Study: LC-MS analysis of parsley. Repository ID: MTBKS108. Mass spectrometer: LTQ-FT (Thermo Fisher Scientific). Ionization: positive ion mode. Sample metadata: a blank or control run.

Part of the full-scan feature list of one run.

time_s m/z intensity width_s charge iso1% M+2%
5746 789.837 1.2e4 26 - - -
5746 460.746 8.2e3 49 - - -
5746 732.546 5.1e3 32 - - -
5748 502.628 1.0e4 11 - - -
5748 820.599 9.6e3 49 1 51 -
5748 512.272 5.6e3 19 - - -
5750 614.314 1.3e4 13 - - -
5750 345.282 6.9e3 56 - - -
5750 996.705 6.9e3 19 - - -
5750 864.626 6.1e3 26 1 50 -
5752 327.243 4.3e3 23 - - -
5755 825.556 6.3e3 23 - - -
5755 654.539 6.3e3 30 - - -
5757 637.541 6.8e3 81 - - -
5757 282.279 5.7e3 30 - - -
5759 1348.919 8.4e3 40 - - -
5759 921.494 7.5e3 11 - - -
5759 953.860 5.9e3 51 - - -
5759 448.541 4.8e3 15 - - -
5761 1105.781 9.2e3 28 - - -
5761 552.878 4.5e3 11 - - -
5763 425.317 7.3e3 17 - - -
5763 670.713 5.1e3 209 - - -
5763 844.086 4.1e3 83 - - -
5765 502.647 1.5e4 19 - - -
5765 1382.207 1.2e4 23 - - -
5765 394.937 1.0e4 13 - - -
5765 368.607 8.3e3 34 - - -
5765 559.887 4.8e3 167 - - -
5765 516.727 4.4e3 105 - - -
5767 776.573 1.2e4 30 - - -
5767 535.838 1.1e4 8 - - -
5767 921.538 9.3e3 17 - - -
5767 952.679 8.7e3 28 1 49 -
5767 755.536 4.6e3 13 - - -
5769 837.215 4.4e3 34 - - -
5771 253.086 1.0e4 11 - - -
5774 519.199 1.6e4 19 1 37 -
5774 502.654 1.4e4 17 - - -
5774 497.217 1.4e4 19 - - -
5774 789.877 1.3e4 9 - - -
5774 394.944 1.1e4 13 - - -
5774 514.244 9.8e3 21 - - -
5774 368.617 8.5e3 23 - - -
5774 688.521 8.3e3 25 - - -
5774 425.327 8.2e3 30 - - -
5774 777.576 5.1e3 32 - - -
5774 519.962 5.0e3 122 - - -
5774 517.594 5.0e3 205 - - -
5774 329.287 4.9e3 23 - - -
5774 781.527 4.7e3 49 - - -
5774 450.223 4.6e3 53 - - -
5776 528.259 7.0e3 19 - - -
5776 1084.656 5.5e3 36 1 90 -
5778 552.869 9.0e3 11 - - -
5778 460.741 8.2e3 15 - - -
5780 502.630 1.3e4 17 - - -
5780 789.836 1.1e4 11 - - -
5780 394.925 7.4e3 17 - - -
5780 368.594 6.0e3 17 - - -
5780 399.253 4.7e3 32 - - -
5780 520.966 4.5e3 81 - - -
5780 527.428 4.5e3 32 - - -
5782 502.623 1.4e4 13 - - -
5782 585.470 5.7e3 71 - - -
5782 527.074 4.4e3 40 - - -
5782 954.861 4.3e3 45 - - -
5784 253.086 1.3e4 21 - - -
5784 394.920 9.1e3 13 - - -
5784 1040.632 8.4e3 37 - - -
5784 649.450 6.8e3 13 - - -
5784 343.266 4.9e3 30 - - -
5784 279.232 4.7e3 28 - - -
5784 657.566 4.4e3 86 - - -
5784 431.244 4.0e3 21 - - -
5786 644.495 1.0e4 43 - - -
5786 1122.195 5.5e3 38 - - -
5788 345.282 7.1e3 36 - - -
5791 654.539 7.9e3 60 - - -
5791 324.207 6.1e3 79 - - -
5791 667.514 4.2e3 122 - - -
5793 502.651 1.4e4 6 - - -
5793 425.321 6.6e3 9 - - -
5793 1041.633 5.9e3 32 - - -
5793 913.609 5.2e3 15 - - -
5793 458.278 4.8e3 60 - - -
5793 922.669 4.0e3 9 - - -
5795 502.645 1.5e4 28 - - -
5795 908.652 1.2e4 26 1 59 -
5795 425.316 7.6e3 32 - - -
5795 732.546 7.1e3 32 - - -
5795 645.498 5.3e3 15 - - -
5795 953.842 4.5e3 66 - - -
5797 368.610 8.2e3 41 - - -
5797 359.261 6.6e3 49 - - -
5799 789.846 1.3e4 13 - - -
5799 1348.918 8.2e3 26 - - -
5799 702.537 3.9e3 19 - - -
5801 921.480 8.4e3 11 - - -
5801 368.601 7.2e3 13 - - -
5804 789.870 1.1e4 17 - - -
5804 502.659 8.9e3 13 - - -
5804 282.279 5.6e3 24 - - -
5804 368.615 5.2e3 28 - - -
5806 517.594 5.2e3 81 - - -
5806 747.867 4.7e3 58 - - -
5806 449.942 4.6e3 137 - - -
5808 996.605 8.0e3 34 - - -
5808 198.185 6.8e3 9 - - -
5808 449.380 4.1e3 19 - - -
5810 253.086 1.3e4 60 - - -
5810 869.581 8.8e3 17 1 51 -
5810 369.125 5.2e3 15 - - -
5812 601.470 4.6e3 17 - - -
5812 415.253 4.4e3 30 - - -
5812 693.476 4.3e3 22 - - -
5814 789.833 1.3e4 19 - - -
5814 921.467 8.9e3 17 - - -
5814 657.566 5.8e3 13 - - -
5814 997.610 5.5e3 32 - - -
5814 1148.927 4.2e3 60 - - -
5814 271.188 4.1e3 60 - - -
5816 502.640 1.5e4 22 - - -
5816 671.546 9.6e3 47 - - -
5819 1105.769 1.2e4 45 - - -
5819 460.751 9.7e3 19 - - -
5819 425.311 8.7e3 68 - - -
5819 368.603 8.2e3 17 - - -
5819 371.101 7.4e3 79 - - -
5819 527.074 4.4e3 32 - - -
5821 368.595 7.3e3 15 - - -
5821 426.288 5.2e3 66 - - -
5821 1264.132 4.3e3 13 - - -
5821 953.581 4.1e3 19 - - -
5823 921.484 7.7e3 34 - - -
5823 359.261 7.2e3 43 - - -
5825 394.927 7.9e3 17 - - -
5825 672.549 5.3e3 51 - - -
5825 674.593 4.5e3 41 - - -
5825 878.641 4.3e3 26 - - -
5827 343.265 5.5e3 19 - - -
5827 329.268 4.6e3 62 - - -
5827 413.233 4.1e3 32 - - -
5829 502.611 1.3e4 17 - - -
5829 614.286 1.0e4 19 - - -
5829 552.865 9.5e3 15 - - -
5829 691.072 7.3e3 19 - - -
5829 834.615 6.9e3 39 - - -
5829 952.579 5.6e3 39 - - -
5829 628.194 4.1e3 73 - - -
5832 368.591 1.0e4 9 - - -
5832 425.296 9.4e3 17 - - -
5832 345.282 6.3e3 36 - - -
5832 448.540 5.1e3 92 - - -
5834 789.818 1.3e4 19 - - -
5834 1382.144 1.2e4 30 - - -
5834 1105.732 1.1e4 30 - - -
5834 394.919 1.1e4 15 - - -
5834 460.738 8.5e3 41 - - -
5834 552.856 4.7e3 13 - - -
5834 399.254 4.6e3 19 - - -
5834 645.499 4.2e3 15 - - -
5836 825.556 1.1e4 21 1 38 -
5836 921.454 9.6e3 28 - - -
5836 282.279 6.2e3 32 - - -
5836 324.207 5.8e3 47 - - -
5836 750.988 5.6e3 137 - - -
5836 371.227 5.6e3 32 - - -
5836 938.865 4.7e3 34 - - -
5836 643.512 4.3e3 79 - - -
5838 825.554 1.2e4 26 1 34 -
5838 649.450 6.3e3 56 - - -
5838 658.510 6.0e3 30 - - -
5838 440.267 5.8e3 58 - - -
5838 343.266 5.7e3 32 - - -
5838 557.446 3.9e3 15 - - -
5840 671.547 1.2e4 26 - - -
5840 614.354 6.7e3 17 - - -
5840 443.240 5.3e3 15 - - -
5840 908.553 5.0e3 39 - - -
5840 584.473 4.4e3 26 - - -
5840 355.230 4.1e3 15 - - -
5842 458.278 5.1e3 21 - - -
5842 641.558 4.8e3 36 - - -
5842 848.632 4.0e3 60 - - -
5844 394.934 6.9e3 24 - - -
5844 495.293 5.4e3 43 - - -
5846 282.279 4.9e3 17 - - -
5849 343.266 6.1e3 9 - - -
5849 575.413 4.4e3 28 - - -
5851 394.920 9.2e3 15 - - -
5851 1348.920 7.8e3 34 - - -
5851 864.526 5.7e3 34 1 54 -
5851 953.846 5.1e3 68 - - -
5851 327.201 4.7e3 26 - - -
5853 502.616 1.2e4 19 - - -
5853 392.313 5.2e3 21 - - -
5855 781.529 9.8e3 28 1 51 -
5855 471.379 5.0e3 21 - - -
5855 370.332 4.0e3 21 - - -
5857 253.086 1.4e4 17 - - -
5857 789.847 1.2e4 32 - - -
5859 614.484 8.5e3 73 - - -
5859 797.502 5.1e3 17 - - -
5859 619.439 4.2e3 21 - - -
5861 460.729 6.9e3 24 - - -
5861 966.824 5.7e3 26 - - -
5861 791.593 4.8e3 24 - - -
5861 415.254 4.5e3 34 - - -
5864 614.340 1.6e4 17 - - -
5864 552.923 1.4e4 13 - - -
5864 552.908 1.4e4 19 - - -
5864 605.424 1.2e4 26 1 31 -
5864 502.650 7.8e3 9 - - -
5864 357.245 4.2e3 74 - - -
5864 759.547 3.9e3 13 - - -
5866 502.643 9.6e3 32 - - -
5866 670.713 4.5e3 72 - - -
5866 329.159 4.0e3 13 - - -
5866 283.263 3.9e3 15 - - -
5868 654.539 1.2e4 66 1 25 -
5868 403.233 8.8e3 19 - - -
5868 425.215 7.8e3 17 - - -
5868 343.266 6.0e3 19 - - -
5868 953.861 5.1e3 60 - - -
5870 369.125 1.4e4 23 - - -
5870 368.591 8.3e3 28 - - -
5870 425.298 7.6e3 26 - - -
5870 667.514 5.1e3 83 - - -
5870 760.578 4.2e3 62 - - -
5872 1122.173 5.3e3 15 - - -
5872 327.267 4.4e3 19 - - -
5876 1382.179 1.1e4 38 - - -
5876 746.562 9.0e3 19 1 43 -
5876 198.185 7.4e3 15 - - -
5876 345.282 6.9e3 11 - - -
5876 460.755 5.0e3 43 - - -
5876 820.590 3.9e3 17 - - -
5878 737.502 1.4e4 26 1 56 -
5878 614.302 1.4e4 19 - - -
5878 253.086 1.2e4 19 - - -
5878 654.539 8.1e3 28 - - -
5878 715.520 6.2e3 23 - - -
5878 584.473 5.2e3 32 - - -
5878 517.469 4.3e3 15 - - -
5881 450.788 5.3e3 81 - - -
5881 639.537 4.0e3 193 - - -
5881 323.240 3.9e3 25 - - -
5883 394.923 8.0e3 40 - - -
5883 368.597 7.4e3 36 - - -
5883 460.742 7.0e3 28 - - -
5883 482.405 4.4e3 19 - - -
5885 570.458 9.9e3 66 - - -
5885 425.304 7.3e3 53 - - -
5885 371.228 6.6e3 42 - - -
5885 558.582 4.8e3 40 - - -
5885 324.207 4.4e3 17 - - -
5887 502.632 1.4e4 34 - - -
5887 789.834 1.3e4 58 - - -
5887 921.477 8.7e3 17 - - -
5889 341.251 7.4e3 40 - - -
5889 517.346 5.8e3 162 - - -
5889 674.594 4.8e3 42 - - -
5889 750.988 4.3e3 15 - - -
5891 746.563 7.9e3 23 1 42 -
5891 449.380 4.3e3 28 - - -
5893 789.860 9.6e3 11 - - -
5893 425.320 6.2e3 27 - - -
5893 368.610 5.8e3 19 - - -
5895 512.416 6.3e3 53 - - -
5895 368.622 5.8e3 15 - - -
5898 502.659 1.4e4 15 - - -
5898 460.771 8.0e3 13 - - -
5898 343.266 6.6e3 59 - - -
5900 789.883 1.3e4 10 - - -
5900 614.370 1.0e4 15 - - -
5900 394.947 9.8e3 15 - - -
5900 552.934 8.3e3 10 - - -
5900 368.617 7.5e3 13 - - -
5900 425.326 6.9e3 15 - - -
5900 611.606 6.0e3 173 - - -
5900 609.534 4.2e3 28 - - -
5900 327.643 3.9e3 42 - - -
5902 502.651 1.6e4 15 - - -
5902 789.872 1.5e4 17 - - -
5902 702.537 1.1e4 32 1 44 -
5902 450.224 5.8e3 111 - - -
5902 709.448 5.4e3 19 - - -
5904 369.169 8.1e3 15 - - -
5904 520.966 5.3e3 100 - - -
5904 512.273 4.6e3 19 - - -
5904 747.867 4.5e3 21 - - -
5906 534.285 1.3e4 21 1 34 -
5906 671.494 7.6e3 21 1 42 -
5906 526.431 6.3e3 23 - - -
5906 394.920 5.7e3 11 - - -
5906 460.734 4.7e3 8 - - -
5906 368.594 4.6e3 11 - - -
5908 517.371 1.3e4 32 - - -
5908 512.416 8.9e3 23 - - -
5908 657.567 7.4e3 40 - - -
5908 327.201 6.3e3 25 - - -
5908 1356.546 5.2e3 28 - - -
5908 656.554 4.7e3 87 - - -
5910 511.209 1.2e4 19 - - -
5910 1348.919 1.0e4 36 - - -
5910 460.747 8.6e3 17 - - -
5910 425.305 8.2e3 11 - - -
5910 691.092 5.4e3 17 - - -
5910 716.551 5.3e3 38 - - -
5910 834.614 4.9e3 30 - - -
5910 566.374 4.8e3 47 - - -
5910 249.112 4.7e3 19 - - -
5910 1346.393 4.5e3 17 - - -
5910 502.615 4.4e3 11 - - -
5910 422.300 4.0e3 13 - - -
5912 368.599 8.9e3 19 - - -
5912 614.300 6.5e3 15 - - -
5912 1122.160 5.0e3 25 - - -
5912 401.290 4.1e3 61 - - -
5914 341.251 9.3e3 63 - - -
5914 654.539 6.9e3 15 - - -
5914 964.714 4.8e3 51 - - -
5914 458.278 4.0e3 17 - - -
5917 394.939 1.0e4 19 - - -
5917 328.275 8.0e3 30 - - -
5917 198.185 5.9e3 19 - - -
5917 448.261 5.9e3 183 - - -
5917 848.629 4.1e3 53 - - -
5919 658.510 1.2e4 38 - - -
5919 368.611 8.3e3 32 - - -
5919 425.319 7.7e3 15 - - -
5921 1265.128 5.8e3 25 - - -
5921 953.836 5.2e3 49 - - -
5921 487.360 5.1e3 66 - - -
5921 473.344 4.7e3 51 - - -
5923 552.884 1.2e4 15 - - -
5923 502.622 9.2e3 27 - - -
5923 672.525 5.8e3 32 - - -
5925 328.285 9.1e3 25 - - -
5925 345.282 4.3e3 25 - - -
5925 443.334 4.0e3 21 - - -
5925 628.195 4.0e3 68 - - -
5927 460.757 9.3e3 68 - - -
5927 425.312 8.5e3 68 - - -
5927 565.605 4.1e3 19 - - -
5929 640.568 1.5e4 25 - - -
5929 627.468 1.1e4 25 1 35 -
5929 659.514 5.1e3 12 - - -
5931 253.086 1.6e4 17 - - -
5931 789.847 1.5e4 34 - - -
5931 1105.770 1.3e4 40 - - -
5931 460.750 9.3e3 10 - - -
5931 665.424 5.9e3 17 - - -
5931 749.424 5.0e3 13 - - -
5933 614.317 1.5e4 19 - - -
5933 368.605 9.5e3 53 - - -
5933 443.240 5.9e3 23 - - -
5933 752.557 4.7e3 57 - - -
5935 1289.173 4.9e3 30 - - -
5935 480.279 4.6e3 17 - - -
5935 614.370 4.5e3 21 - - -
5935 473.345 4.4e3 23 - - -
5938 1122.188 5.0e3 42 - - -
5938 220.258 4.7e3 23 - - -
5938 421.259 4.1e3 21 - - -
5940 619.439 1.3e4 40 - - -
5942 789.836 1.5e4 9 - - -
5942 253.086 1.4e4 27 - - -
5942 394.927 1.3e4 28 - - -
5942 425.305 1.0e4 17 - - -
5942 368.599 1.0e4 42 - - -
5942 430.318 4.7e3 15 - - -
5942 223.064 4.3e3 27 - - -
5944 283.282 8.3e3 23 - - -
5946 297.082 7.3e3 19 - - -
5946 516.727 5.3e3 118 - - -
5946 609.535 4.3e3 44 - - -
5946 643.512 4.2e3 32 - - -
5948 371.101 1.2e4 42 - - -
5948 264.090 5.5e3 21 - - -
5950 1105.773 1.2e4 12 - - -
5950 583.442 9.8e3 27 1 57 -
5950 628.500 5.8e3 40 - - -
5950 691.063 3.9e3 19 - - -
5952 463.130 6.7e3 21 - - -
5952 355.070 5.8e3 15 - - -
5952 520.965 5.4e3 72 - - -
5952 552.868 5.0e3 17 - - -
5952 327.649 4.6e3 36 - - -
5952 429.318 4.3e3 19 - - -
5954 297.082 9.1e3 23 - - -
5954 606.427 6.4e3 27 - - -
5954 621.398 6.2e3 21 - - -
5954 844.085 6.1e3 91 - - -
5954 310.310 6.0e3 42 - - -
5954 445.120 6.0e3 40 - - -
5954 322.078 5.5e3 15 - - -
5959 450.787 5.5e3 21 - - -
5961 664.456 4.5e3 27 - - -
